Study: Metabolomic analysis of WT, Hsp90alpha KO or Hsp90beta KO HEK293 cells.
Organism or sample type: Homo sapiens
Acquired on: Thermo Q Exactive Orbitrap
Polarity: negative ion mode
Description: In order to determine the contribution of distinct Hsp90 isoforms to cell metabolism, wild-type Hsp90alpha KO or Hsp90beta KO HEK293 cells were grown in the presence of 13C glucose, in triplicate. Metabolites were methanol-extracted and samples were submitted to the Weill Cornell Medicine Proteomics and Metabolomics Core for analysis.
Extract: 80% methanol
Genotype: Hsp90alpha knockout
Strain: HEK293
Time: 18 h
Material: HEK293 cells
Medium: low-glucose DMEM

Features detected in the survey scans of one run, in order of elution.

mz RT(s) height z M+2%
790.209 696 9.9e4 - -
117.075 696 9.5e4 - -
276.039 696 8.7e4 - -
436.157 696 8.4e4 - -
221.053 696 5.0e4 - -
222.978 696 4.5e4 - -
127.077 696 4.1e4 - -
162.056 696 3.5e4 - -
412.042 697 3.8e5 - -
469.084 697 2.5e5 1 -
185.076 697 2.0e5 - -
629.118 697 1.8e5 - -
398.026 697 1.8e5 - -
190.015 697 1.7e5 - -
71.014 697 1.4e5 - -
142.020 697 1.3e5 - -
247.039 697 9.1e4 - -
449.108 697 8.8e4 - -
475.152 697 8.7e4 - -
775.218 697 8.7e4 - -
335.236 697 8.1e4 - -
436.096 697 3.8e4 - -
623.092 698 1.8e5 - -
115.076 698 1.8e5 - -
382.052 698 1.8e5 - -
215.022 698 1.6e5 - -
187.072 698 1.6e5 - -
606.124 698 1.2e5 - -
75.014 698 9.8e4 - -
129.031 698 9.2e4 - -
175.047 698 9.1e4 - -
178.992 698 8.0e4 - -
250.049 698 3.9e4 - -
304.062 699 3.8e5 - -
300.063 699 2.3e5 - -
326.109 699 1.9e5 - -
562.131 699 1.8e5 - -
159.030 699 1.5e5 - -
495.133 699 1.4e5 - -
85.029 699 1.4e5 - -
480.112 699 1.3e5 - -
96.009 699 1.0e5 - -
239.177 699 9.1e4 - -
192.070 699 8.6e4 - -
79.230 699 8.4e4 - -
159.103 699 7.8e4 - -
360.004 699 6.8e4 - -
418.061 699 6.2e4 - -
144.030 700 3.1e5 - -
358.008 700 1.8e5 - -
453.122 700 1.6e5 - -
378.026 700 1.5e5 - -
78.957 700 1.4e5 - -
189.053 700 1.2e5 - -
165.019 700 1.1e5 - -
151.051 700 1.1e5 - -
213.186 700 1.1e5 - -
306.051 700 1.1e5 - -
162.049 700 1.1e5 - -
185.118 700 1.0e5 - -
139.017 700 1.0e5 - -
463.097 700 9.0e4 - -
192.958 700 6.7e4 - -
262.070 700 5.6e4 - -
146.037 700 5.0e4 - -
217.003 701 4.1e5 - -
468.129 701 2.2e5 - -
269.089 701 2.1e5 - -
138.031 701 8.1e4 - -
127.001 701 8.1e4 - -
130.060 701 7.1e4 - -
615.181 703 1.5e5 - -
116.973 703 1.5e5 - -
266.088 703 1.5e5 - -
538.111 703 1.4e5 - -
259.036 703 9.1e4 - -
313.115 703 8.3e4 - -
216.088 703 5.8e4 - -
70.274 703 5.7e4 - -
172.098 703 5.4e4 - -
199.098 703 5.2e4 - -
308.099 704 4.3e5 1 -
140.035 704 1.9e5 - -
204.051 704 1.6e5 - -
327.097 704 1.4e5 - -
275.125 704 1.2e5 - -
333.053 704 1.2e5 - -
184.062 704 7.4e4 - -
140.047 704 6.9e4 - -
363.080 704 6.5e4 - -
381.108 704 6.5e4 - -
237.124 704 6.4e4 - -
182.021 704 6.4e4 - -
128.040 704 6.1e4 - -
306.094 704 5.0e4 - -
508.100 704 4.8e4 - -
118.041 704 4.5e4 - -
317.110 704 4.4e4 - -
544.099 705 2.6e5 - -
528.136 705 2.2e5 - -
